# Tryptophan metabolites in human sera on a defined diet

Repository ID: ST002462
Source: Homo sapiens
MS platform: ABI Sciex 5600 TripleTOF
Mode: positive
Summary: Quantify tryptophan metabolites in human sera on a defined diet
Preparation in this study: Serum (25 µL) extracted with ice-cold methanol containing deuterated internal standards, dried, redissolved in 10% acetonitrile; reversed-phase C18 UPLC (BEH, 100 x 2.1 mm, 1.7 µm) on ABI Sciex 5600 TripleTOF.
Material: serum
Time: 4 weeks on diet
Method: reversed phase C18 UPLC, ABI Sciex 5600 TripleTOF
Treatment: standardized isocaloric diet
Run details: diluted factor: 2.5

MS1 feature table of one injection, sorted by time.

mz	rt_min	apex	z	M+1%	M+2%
403.139	15.33	1.2e2	-	-	-
362.319	15.33	1.2e2	-	-	-
174.649	15.37	2.3e2	-	-	-
226.241	15.37	1.0e2	-	-	-
251.227	15.37	9.5e1	-	-	-
424.321	15.41	2.2e2	-	-	-
379.326	15.41	1.8e2	-	-	-
389.309	15.41	1.6e2	-	-	-
205.180	15.41	1.3e2	-	-	-
395.378	15.41	1.3e2	-	-	-
221.176	15.41	1.1e2	-	-	-
327.252	15.41	7.9e1	-	-	-
359.357	15.41	7.8e1	-	-	-
271.146	15.41	7.4e1	-	-	-
336.816	15.45	8.0e1	-	-	-
115.973	15.45	7.4e1	-	-	-
427.356	15.49	3.3e2	-	-	-
420.366	15.49	1.6e2	-	-	-
421.375	15.49	1.6e2	-	-	-
351.287	15.49	1.5e2	-	-	-
365.181	15.49	1.3e2	-	-	-
394.342	15.49	1.1e2	-	-	-
327.291	15.49	1.0e2	-	-	-
323.185	15.49	9.9e1	-	-	-
293.167	15.49	9.5e1	-	-	-
489.414	15.53	3.4e2	-	-	-
423.315	15.53	1.2e2	-	-	-
425.829	15.53	9.3e1	-	-	-
313.311	15.53	9.1e1	-	-	-
401.385	15.56	1.5e2	-	-	-
435.322	15.56	1.5e2	-	-	-
295.183	15.56	9.0e1	-	-	-
443.350	15.56	7.5e1	-	-	-
407.390	15.60	2.4e2	-	-	-
356.838	15.60	1.8e2	-	-	-
424.408	15.60	1.7e2	-	-	-
239.175	15.60	1.3e2	-	-	-
253.244	15.60	1.1e2	-	-	-
280.266	15.60	8.9e1	-	-	-
251.154	15.60	7.8e1	-	-	-
495.446	15.64	3.6e2	-	-	-
395.261	15.64	3.1e2	-	-	-
409.340	15.64	2.6e2	-	-	-
487.416	15.64	2.5e2	-	-	-
282.403	15.64	2.1e2	-	-	-
367.257	15.64	1.7e2	-	-	-
393.256	15.64	1.7e2	-	-	-
471.398	15.64	1.5e2	-	-	-
275.193	15.64	1.1e2	-	-	-
293.241	15.64	1.1e2	-	-	-
249.212	15.64	8.0e1	-	-	-
195.141	15.64	7.8e1	-	-	-
295.263	15.64	6.8e1	-	-	-
149.147	15.68	3.5e2	-	-	-
191.198	15.68	3.5e2	-	-	-
324.326	15.68	3.2e2	-	-	-
129.102	15.68	3.2e2	-	-	-
113.142	15.68	3.1e2	-	-	-
199.226	15.68	3.1e2	-	-	-
155.194	15.68	2.8e2	-	-	-
223.230	15.68	1.9e2	-	-	-
85.107	15.68	1.9e2	-	-	-
205.215	15.68	1.7e2	-	-	-
115.085	15.68	1.7e2	-	-	-
137.144	15.68	1.6e2	-	-	-
185.208	15.68	1.4e2	-	-	-
336.214	15.68	1.4e2	-	-	-
346.297	15.68	1.1e2	-	-	-
81.075	15.68	1.0e2	-	-	-
377.361	15.68	1.0e2	-	-	-
101.068	15.68	7.6e1	-	-	-
193.178	15.68	5.3e1	-	-	-
367.378	15.72	3.6e2	-	-	-
127.159	15.72	3.6e2	-	-	-
139.124	15.72	3.5e2	-	-	-
141.177	15.72	3.1e2	-	-	-
135.129	15.72	2.8e2	-	-	-
125.107	15.72	2.6e2	-	-	-
299.290	15.72	2.6e2	-	-	-
297.312	15.72	2.5e2	-	-	-
348.324	15.72	2.5e2	-	-	-
403.822	15.72	2.2e2	-	-	-
264.446	15.72	2.1e2	-	-	-
270.313	15.72	2.1e2	-	-	-
337.273	15.72	2.1e2	-	-	-
165.180	15.72	2.1e2	-	-	-
151.161	15.72	2.1e2	-	-	-
354.225	15.72	2.0e2	-	-	-
99.124	15.72	2.0e2	-	-	-
125.143	15.72	1.7e2	-	-	-
123.127	15.72	1.6e2	-	-	-
196.123	15.72	1.3e2	-	-	-
107.094	15.72	1.3e2	-	-	-
295.186	15.72	1.2e2	-	-	-
111.089	15.72	1.2e2	-	-	-
97.108	15.72	1.2e2	-	-	-
366.416	15.72	1.1e2	-	-	-
251.190	15.72	9.8e1	-	-	-
235.155	15.72	7.9e1	-	-	-
433.419	15.76	3.1e2	-	-	-
55.011	15.76	2.3e2	-	-	-
301.174	15.76	2.2e2	-	-	-
415.406	15.76	1.5e2	-	-	-
385.227	15.76	9.3e1	-	-	-
412.324	15.76	9.1e1	-	-	-
123.092	15.76	6.8e1	-	-	-
173.095	15.79	2.5e2	-	-	-
242.311	15.79	2.2e2	-	-	-
350.295	15.79	2.0e2	-	-	-
353.340	15.79	1.6e2	-	-	-
207.195	15.79	1.4e2	-	-	-
121.111	15.79	1.4e2	-	-	-
115.973	15.79	1.3e2	-	-	-
398.384	15.83	3.3e2	-	-	-
383.363	15.83	2.8e2	-	-	-
329.305	15.83	2.2e2	-	-	-
471.187	15.83	1.7e2	-	-	-
379.365	15.83	1.7e2	-	-	-
352.334	15.83	1.1e2	-	-	-
308.329	15.83	1.0e2	-	-	-
423.395	15.83	9.0e1	-	-	-
115.103	15.83	6.2e1	-	-	-
70.996	15.83	6.1e1	-	-	-
372.362	15.87	1.8e2	-	-	-
418.425	15.87	1.5e2	-	-	-
445.368	15.87	1.2e2	-	-	-
457.286	15.87	1.1e2	-	-	-
491.389	15.87	8.9e1	-	-	-
311.290	15.91	1.8e2	-	-	-
417.292	15.91	1.4e2	-	-	-
397.804	15.91	1.1e2	-	-	-
335.307	15.91	6.6e1	-	-	-
423.314	15.95	2.2e2	-	-	-
342.820	15.95	1.5e2	-	-	-
343.233	15.95	1.2e2	-	-	-
363.207	15.95	1.2e2	-	-	-
282.306	15.95	1.1e2	-	-	-
433.339	15.95	8.8e1	-	-	-
421.370	15.95	8.6e1	-	-	-
404.367	15.95	8.5e1	-	-	-
431.403	15.99	1.9e2	-	-	-
337.314	15.99	1.4e2	-	-	-
417.835	15.99	1.2e2	-	-	-
257.202	15.99	9.1e1	-	-	-
187.078	15.99	9.0e1	-	-	-
434.345	15.99	8.6e1	-	-	-
306.194	15.99	8.6e1	-	-	-
51.013	15.99	7.3e1	-	-	-
423.433	15.99	6.7e1	-	-	-
313.270	15.99	6.6e1	-	-	-
263.266	16.02	3.6e2	-	-	-
463.427	16.02	2.0e2	-	-	-
450.418	16.02	1.7e2	-	-	-
349.327	16.02	1.4e2	-	-	-
368.341	16.02	1.2e2	-	-	-
437.395	16.02	1.2e2	-	-	-
405.417	16.02	1.2e2	-	-	-
267.297	16.02	1.2e2	-	-	-
326.415	16.02	1.1e2	-	-	-
245.252	16.02	1.1e2	-	-	-
323.182	16.02	1.0e2	-	-	-
311.183	16.02	9.0e1	-	-	-
331.246	16.02	8.8e1	-	-	-
262.179	16.02	7.3e1	-	-	-
372.144	16.02	6.3e1	-	-	-
413.832	16.06	1.3e2	-	-	-
61.011	16.06	8.2e1	-	-	-
293.316	16.10	3.1e2	-	-	-
445.416	16.10	2.5e2	-	-	-
442.352	16.10	2.3e2	-	-	-
358.340	16.10	1.9e2	-	-	-
332.329	16.10	1.9e2	-	-	-
465.409	16.10	1.8e2	-	-	-
362.337	16.10	1.4e2	-	-	-
490.418	16.10	1.2e2	-	-	-
257.275	16.10	9.6e1	-	-	-
371.208	16.10	9.4e1	-	-	-
255.260	16.10	8.8e1	-	-	-
275.305	16.10	8.6e1	-	-	-
363.119	16.10	8.4e1	-	-	-
345.240	16.10	6.0e1	-	-	-
423.820	16.14	2.7e2	-	-	-
425.330	16.14	2.6e2	2	54	-
371.310	16.14	2.2e2	2	54	-
406.888	16.14	2.2e2	-	-	-
391.828	16.14	1.5e2	-	-	-
126.972	16.14	1.4e2	-	-	-
396.792	16.14	1.4e2	-	-	-
94.072	16.14	9.7e1	-	-	-
293.169	16.14	8.7e1	-	-	-
182.980	16.14	6.8e1	-	-	-
158.977	16.18	1.2e2	-	-	-
401.384	16.18	1.2e2	-	-	-
229.167	16.18	1.2e2	-	-	-
336.167	16.18	1.0e2	-	-	-
123.091	16.18	8.2e1	-	-	-
377.355	16.18	8.2e1	-	-	-
151.125	16.18	7.8e1	-	-	-
401.315	16.22	1.4e2	-	-	-
404.833	16.22	1.3e2	-	-	-
88.119	16.22	6.7e1	-	-	-
381.384	16.22	6.4e1	-	-	-
167.086	16.25	3.2e2	-	-	-
261.160	16.25	3.1e2	-	-	-
256.292	16.25	2.9e2	-	-	-
416.333	16.25	2.9e2	2	44	-
236.192	16.25	2.7e2	-	-	-
239.114	16.25	2.6e2	-	-	-
185.095	16.25	2.3e2	-	-	-
337.204	16.25	2.2e2	-	-	-
397.799	16.25	2.1e2	-	-	-
447.433	16.25	2.0e2	-	-	-
311.183	16.25	1.9e2	-	-	-
417.334	16.25	1.9e2	-	-	-
231.201	16.25	1.8e2	-	-	-
171.116	16.25	1.8e2	-	-	-
471.398	16.25	1.8e2	-	-	-
450.353	16.25	1.7e2	-	-	-
277.249	16.25	1.6e2	-	-	-
404.404	16.25	1.6e2	-	-	-
164.159	16.25	1.6e2	-	-	-
447.396	16.25	1.5e2	-	-	-
385.875	16.25	1.4e2	-	-	-
234.117	16.25	1.3e2	-	-	-
211.191	16.25	1.3e2	-	-	-
121.111	16.25	1.3e2	-	-	-
194.137	16.25	1.2e2	-	-	-
302.176	16.25	1.1e2	-	-	-
139.124	16.25	1.1e2	-	-	-
433.814	16.25	1.1e2	-	-	-
193.142	16.25	1.0e2	-	-	-
264.298	16.25	1.0e2	-	-	-
271.145	16.25	9.4e1	-	-	-
213.131	16.25	8.9e1	-	-	-
411.392	16.25	8.9e1	-	-	-
274.122	16.25	8.7e1	-	-	-
398.336	16.25	8.7e1	-	-	-
151.089	16.25	8.6e1	-	-	-
431.330	16.29	2.4e2	-	-	-
374.344	16.29	1.8e2	-	-	-
371.308	16.29	1.8e2	-	-	-
393.877	16.29	1.5e2	-	-	-
391.376	16.29	1.4e2	-	-	-
315.289	16.29	1.2e2	-	-	-
99.977	16.29	9.6e1	-	-	-
398.885	16.29	9.6e1	-	-	-
417.292	16.29	9.4e1	-	-	-
455.371	16.33	2.0e2	-	-	-
420.367	16.33	9.9e1	-	-	-
409.315	16.37	3.5e2	-	-	-
247.268	16.37	2.9e2	-	-	-
185.172	16.37	1.2e2	-	-	-
393.253	16.37	1.2e2	-	-	-
171.156	16.37	1.1e2	-	-	-
125.104	16.37	1.0e2	-	-	-
74.065	16.37	8.9e1	-	-	-
157.137	16.37	6.8e1	-	-	-
376.828	16.37	5.1e1	-	-	-
333.313	16.41	3.1e2	-	-	-
429.363	16.41	2.2e2	-	-	-
395.411	16.41	1.8e2	-	-	-
383.336	16.41	1.7e2	-	-	-
383.410	16.41	1.4e2	-	-	-
416.412	16.41	1.3e2	-	-	-
298.344	16.41	1.2e2	-	-	-
323.184	16.41	1.1e2	-	-	-
496.396	16.41	9.8e1	-	-	-
305.280	16.41	9.5e1	-	-	-
445.172	16.45	3.6e2	-	-	-
377.312	16.45	2.8e2	-	-	-
371.144	16.45	2.6e2	-	-	-
407.325	16.45	1.5e2	-	-	-
335.255	16.45	1.1e2	-	-	-
379.319	16.45	8.9e1	-	-	-
396.377	16.45	8.4e1	-	-	-
267.294	16.45	7.8e1	-	-	-
445.367	16.45	7.5e1	-	-	-
253.241	16.45	7.0e1	-	-	-
380.254	16.45	6.7e1	-	-	-
403.402	16.48	3.4e2	-	-	-
417.420	16.48	3.4e2	-	-	-
352.397	16.48	1.2e2	-	-	-
415.831	16.48	9.5e1	-	-	-
331.318	16.48	9.1e1	-	-	-
311.218	16.48	8.9e1	-	-	-
435.322	16.52	3.0e2	-	-	-
351.339	16.52	2.2e2	-	-	-
387.802	16.52	1.6e2	-	-	-
373.287	16.52	1.6e2	2	45	-
393.803	16.52	1.2e2	-	-	-
395.373	16.52	1.2e2	-	-	-
421.811	16.52	1.1e2	-	-	-
311.291	16.56	3.0e2	-	-	-
250.280	16.56	1.8e2	-	-	-
388.300	16.56	1.7e2	-	-	-
273.197	16.56	1.5e2	-	-	-
326.415	16.56	1.0e2	-	-	-
423.400	16.56	8.0e1	-	-	-
226.204	16.60	2.8e2	-	-	-
377.369	16.60	2.5e2	-	-	-
211.192	16.60	1.2e2	-	-	-
345.325	16.60	1.2e2	-	-	-
295.184	16.60	9.5e1	-	-	-
249.210	16.60	9.3e1	-	-	-
327.290	16.60	8.8e1	-	-	-
115.103	16.60	7.6e1	-	-	-
197.173	16.60	6.7e1	-	-	-
403.321	16.60	6.2e1	-	-	-
467.427	16.64	3.5e2	-	-	-
438.431	16.64	2.3e2	-	-	-
466.439	16.64	2.2e2	-	-	-
358.348	16.64	2.2e2	-	-	-
283.207	16.64	2.1e2	-	-	-
463.387	16.64	1.7e2	-	-	-
393.258	16.64	1.5e2	-	-	-
400.816	16.64	1.5e2	-	-	-
355.149	16.64	1.5e2	-	-	-
275.196	16.64	1.4e2	-	-	-
375.330	16.64	1.1e2	-	-	-
313.179	16.68	2.2e2	-	-	-
371.271	16.68	2.1e2	-	-	-
257.203	16.68	2.0e2	-	-	-
383.342	16.68	1.8e2	-	-	-
235.193	16.68	1.8e2	-	-	-
472.509	16.68	1.6e2	-	-	-
402.813	16.68	1.1e2	-	-	-
362.338	16.68	1.1e2	-	-	-
129.064	16.68	6.3e1	-	-	-
394.397	16.71	1.9e2	-	-	-
433.416	16.71	1.8e2	-	-	-
368.383	16.71	1.4e2	-	-	-
357.842	16.75	3.4e2	-	-	-
389.308	16.75	1.1e2	-	-	-
409.803	16.75	8.6e1	-	-	-
357.187	16.79	1.7e2	-	-	-
450.414	16.79	1.5e2	-	-	-
369.348	16.79	1.4e2	-	-	-
496.400	16.79	1.3e2	-	-	-
451.429	16.79	1.2e2	-	-	-
337.305	16.79	1.1e2	-	-	-
461.384	16.79	6.7e1	-	-	-
361.339	16.83	3.2e2	2	40	-
413.827	16.83	1.5e2	-	-	-
401.322	16.83	1.3e2	-	-	-
335.308	16.83	1.2e2	-	-	-
355.209	16.83	1.2e2	-	-	-
404.837	16.83	1.0e2	-	-	-
259.217	16.83	1.0e2	-	-	-
151.089	16.83	8.6e1	-	-	-
92.044	16.83	8.0e1	-	-	-
420.364	16.87	1.4e2	-	-	-
361.207	16.87	1.3e2	-	-	-
463.433	16.87	1.0e2	-	-	-
376.329	16.87	9.8e1	-	-	-
341.223	16.87	9.0e1	-	-	-
387.304	16.87	8.6e1	-	-	-
314.282	16.87	6.3e1	-	-	-
222.170	16.91	3.1e2	-	-	-
207.196	16.91	2.0e2	-	-	-
163.126	16.91	1.1e2	-	-	-
189.182	16.91	1.1e2	-	-	-
225.208	16.91	9.8e1	-	-	-
355.255	16.91	9.1e1	-	-	-
95.092	16.91	8.9e1	-	-	-
221.138	16.91	6.8e1	-	-	-
268.133	16.91	6.4e1	-	-	-
157.099	16.91	6.1e1	-	-	-
322.297	16.91	6.0e1	-	-	-
431.434	16.94	1.3e2	-	-	-
445.362	16.94	1.2e2	-	-	-
341.342	16.94	1.2e2	-	-	-
430.372	16.94	9.8e1	-	-	-
343.205	16.94	8.6e1	-	-	-
398.384	16.98	2.3e2	-	-	-
359.338	16.98	1.6e2	-	-	-
332.152	16.98	1.3e2	-	-	-
395.406	16.98	1.3e2	-	-	-
264.297	16.98	1.0e2	-	-	-
241.277	16.98	9.7e1	-	-	-
185.096	16.98	7.2e1	-	-	-
194.138	16.98	6.6e1	-	-	-
151.126	16.98	6.3e1	-	-	-
262.281	17.02	2.2e2	-	-	-
283.293	17.02	2.2e2	-	-	-
383.338	17.02	2.0e2	-	-	-
317.140	17.02	2.0e2	-	-	-
410.307	17.02	1.6e2	-	-	-
390.089	17.02	1.5e2	-	-	-
430.296	17.02	1.5e2	-	-	-
405.420	17.02	1.3e2	-	-	-
267.297	17.02	9.5e1	-	-	-
309.164	17.02	7.2e1	-	-	-
358.175	17.06	1.8e2	-	-	-
311.290	17.06	1.8e2	-	-	-
425.360	17.06	9.7e1	-	-	-
406.301	17.06	8.8e1	-	-	-
407.397	17.06	8.6e1	-	-	-
171.095	17.06	7.0e1	-	-	-
123.091	17.06	6.6e1	-	-	-
344.266	17.10	5.8e1	-	-	-
